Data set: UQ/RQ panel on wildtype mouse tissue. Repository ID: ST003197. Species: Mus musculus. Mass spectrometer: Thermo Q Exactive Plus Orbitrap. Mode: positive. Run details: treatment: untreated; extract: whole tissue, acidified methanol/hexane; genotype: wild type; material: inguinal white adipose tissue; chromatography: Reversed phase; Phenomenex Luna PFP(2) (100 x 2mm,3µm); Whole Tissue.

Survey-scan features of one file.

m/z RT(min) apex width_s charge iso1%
880.2 5.58 1.2e4 5 - -
825.7 5.59 2.7e4 6 1 48
672.4 5.59 2.7e4 7 - -
659.5 5.59 2.2e4 12 - -
688.5 5.59 2.2e4 22 - -
894.2 5.59 1.3e4 6 - -
908.2 5.59 1.0e4 4 - -
913.2 5.59 1.0e4 6 - -
824.6 5.59 9.4e3 12 - -
657.5 5.60 3.2e4 9 - -
610.6 5.60 2.6e4 14 - -
771.6 5.60 1.8e4 3 - -
764.7 5.60 1.7e4 6 - -
826.6 5.60 1.4e4 7 - -
617.6 5.60 1.1e4 5 - -
622.7 5.61 3.2e4 5 1 40
836.7 5.61 2.5e4 6 - -
642.5 5.61 2.2e4 52 - -
906.2 5.61 2.1e4 10 - -
832.7 5.61 1.7e4 5 - -
674.5 5.61 1.1e4 10 - -
850.8 5.62 4.7e4 10 - -
744.6 5.62 1.3e4 18 - -
689.5 5.62 1.3e4 13 - -
818.7 5.62 9.2e3 7 - -
613.6 5.63 2.8e4 14 - -
893.2 5.63 1.6e4 9 - -
825.7 5.63 1.2e4 4 - -
861.7 5.64 3.0e4 14 - -
610.3 5.64 2.1e4 4 - -
974.9 5.64 1.4e4 8 - -
905.2 5.64 1.1e4 6 - -
808.7 5.65 2.1e4 7 1 54
840.8 5.65 1.8e4 6 - -
792.6 5.65 1.7e4 36 - -
978.7 5.65 1.7e4 21 - -
664.7 5.65 1.1e4 10 - -
824.7 5.65 9.4e3 4 - -
945.8 5.66 3.6e4 7 - -
673.5 5.66 2.8e4 23 1 53
610.6 5.66 2.2e4 5 - -
617.5 5.66 2.0e4 6 - -
646.6 5.66 1.6e4 11 - -
892.2 5.66 1.2e4 7 - -
828.6 5.66 1.1e4 22 - -
743.5 5.66 1.1e4 8 - -
629.5 5.67 2.4e4 7 - -
829.6 5.67 1.9e4 9 - -
704.5 5.67 1.6e4 8 - -
661.5 5.67 1.4e4 11 - -
643.5 5.67 1.4e4 8 - -
633.6 5.67 1.2e4 6 - -
653.6 5.67 1.1e4 6 - -
662.6 5.67 9.8e3 15 - -
615.5 5.68 2.2e4 8 - -
977.7 5.68 1.6e4 7 - -
993.7 5.69 2.3e4 13 1 56
973.8 5.69 1.6e4 11 - -
623.5 5.70 3.0e4 12 1 44
656.5 5.70 1.4e4 5 - -
831.7 5.70 1.0e4 7 - -
618.5 5.71 9.7e3 7 - -
698.4 5.72 1.5e4 11 - -
743.5 5.72 1.1e4 4 - -
666.7 5.72 1.1e4 16 - -
617.5 5.73 2.3e4 7 1 37
904.7 5.74 3.0e4 12 - -
829.6 5.74 2.0e4 9 - -
659.5 5.74 1.9e4 3 - -
621.5 5.74 1.5e4 4 - -
665.6 5.74 1.5e4 11 - -
807.6 5.74 1.2e4 4 - -
714.7 5.74 1.0e4 5 - -
836.7 5.74 1.0e4 10 - -
944.8 5.75 3.2e4 2 - -
983.7 5.75 1.9e4 18 1 71
624.5 5.75 1.2e4 5 - -
697.5 5.75 1.1e4 17 - -
940.2 5.75 9.1e3 5 - -
919.2 5.76 1.6e4 11 - -
725.5 5.76 1.2e4 19 - -
743.5 5.76 1.1e4 4 - -
700.5 5.76 9.4e3 10 - -
857.7 5.77 3.1e4 15 - -
856.7 5.77 2.6e4 14 - -
703.5 5.77 1.3e4 19 - -
826.6 5.77 1.0e4 16 - -
932.8 5.78 2.7e4 6 - -
610.6 5.78 2.0e4 7 - -
704.5 5.78 1.4e4 9 - -
758.6 5.79 1.6e4 16 - -
932.2 5.79 1.6e4 7 1 90
646.8 5.79 1.4e4 25 - -
649.5 5.79 1.4e4 4 - -
662.7 5.79 9.8e3 6 - -
835.7 5.79 9.7e3 4 - -
906.8 5.80 3.0e4 10 - -
657.5 5.80 2.6e4 4 - -
648.5 5.80 1.5e4 6 - -
920.2 5.80 1.4e4 9 - -
945.2 5.80 1.2e4 5 - -
637.5 5.80 1.2e4 10 - -
724.5 5.80 1.2e4 7 - -
636.7 5.81 3.5e4 4 1 47
621.6 5.81 1.4e4 8 - -
729.5 5.81 1.2e4 32 - -
802.8 5.81 1.0e4 5 - -
643.5 5.81 8.9e3 7 - -
827.7 5.82 1.0e4 4 - -
956.7 5.83 2.5e4 7 - -
714.7 5.83 9.7e3 3 - -
611.6 5.83 9.5e3 7 - -
646.5 5.84 1.2e4 15 - -
798.6 5.84 9.4e3 12 - -
621.6 5.86 1.4e4 6 1 54
817.6 5.86 1.2e4 4 - -
862.7 5.86 1.0e4 7 - -
629.5 5.87 3.0e4 9 - -
627.5 5.87 1.4e4 11 - -
617.5 5.87 1.4e4 7 - -
804.6 5.87 1.1e4 12 - -
698.8 5.87 1.0e4 9 - -
674.4 5.88 3.2e4 10 1 61
622.4 5.88 1.7e4 9 - -
648.4 5.89 3.1e4 12 - -
827.7 5.89 2.9e4 4 1 59
766.6 5.89 2.3e4 4 - -
683.4 5.89 2.2e4 171 1 49
657.5 5.90 3.0e4 6 - -
631.5 5.90 2.9e4 98 - -
672.5 5.90 2.3e4 27 - -
659.5 5.90 2.0e4 4 - -
924.2 5.90 2.0e4 11 - -
937.2 5.90 1.9e4 10 - -
896.2 5.90 1.8e4 9 1 78
986.7 5.90 1.7e4 31 - -
833.6 5.90 1.4e4 15 - -
643.5 5.90 1.4e4 7 - -
916.2 5.90 1.3e4 9 - -
869.2 5.90 1.0e4 4 - -
854.7 5.91 3.7e4 13 1 41
814.6 5.91 3.0e4 9 1 57
910.2 5.91 2.0e4 11 1 52
882.2 5.91 1.6e4 10 1 77
721.5 5.91 1.5e4 31 - -
660.7 5.91 1.4e4 7 - -
794.6 5.91 1.1e4 24 - -
797.7 5.92 2.9e4 6 - -
792.7 5.92 2.4e4 6 1 53
908.2 5.92 1.9e4 6 - -
656.5 5.92 1.5e4 2 - -
699.5 5.92 1.1e4 12 - -
678.7 5.92 9.2e3 11 - -
960.7 5.93 2.7e4 19 - -
688.5 5.93 2.4e4 77 - -
949.2 5.93 1.9e4 9 1 84
895.2 5.93 1.6e4 12 - -
936.2 5.94 2.9e4 12 - -
606.4 5.94 1.0e4 17 - -
612.6 5.96 4.5e4 4 - -
771.6 5.96 2.7e4 4 - -
772.6 5.96 2.2e4 10 - -
798.7 5.96 2.0e4 7 - -
704.5 5.96 1.1e4 11 - -
714.7 5.96 1.1e4 14 - -
781.2 5.97 4.4e4 6 1 47
975.7 5.97 1.0e4 4 - -
923.2 5.98 2.8e4 11 - -
633.6 5.98 9.9e3 17 - -
644.5 5.99 2.5e4 2 - -
641.6 5.99 2.3e4 3 - -
852.7 5.99 1.9e4 15 - -
610.2 5.99 1.9e4 6 - -
656.5 5.99 1.4e4 15 - -
700.5 5.99 1.2e4 15 - -
703.5 5.99 1.1e4 20 - -
862.7 6.00 1.9e4 7 - -
802.6 6.00 1.8e4 44 - -
668.6 6.00 1.7e4 5 - -
659.5 6.00 1.7e4 6 - -
665.6 6.00 1.6e4 10 - -
816.6 6.00 1.3e4 18 - -
771.6 6.01 2.4e4 3 - -
817.6 6.01 1.1e4 4 - -
833.6 6.01 1.0e4 9 - -
611.6 6.01 9.5e3 8 - -
909.2 6.01 9.1e3 5 - -
823.7 6.02 2.3e4 2 - -
605.5 6.02 1.7e4 11 1 41
714.6 6.02 1.5e4 7 - -
759.5 6.02 1.5e4 7 - -
612.6 6.03 4.2e4 6 1 34
857.7 6.03 3.5e4 11 - -
629.5 6.03 3.2e4 12 - -
673.5 6.03 2.8e4 31 - -
843.7 6.03 2.7e4 9 - -
628.5 6.03 2.5e4 9 - -
769.6 6.03 2.0e4 23 - -
659.5 6.03 1.9e4 7 - -
757.6 6.03 1.7e4 26 - -
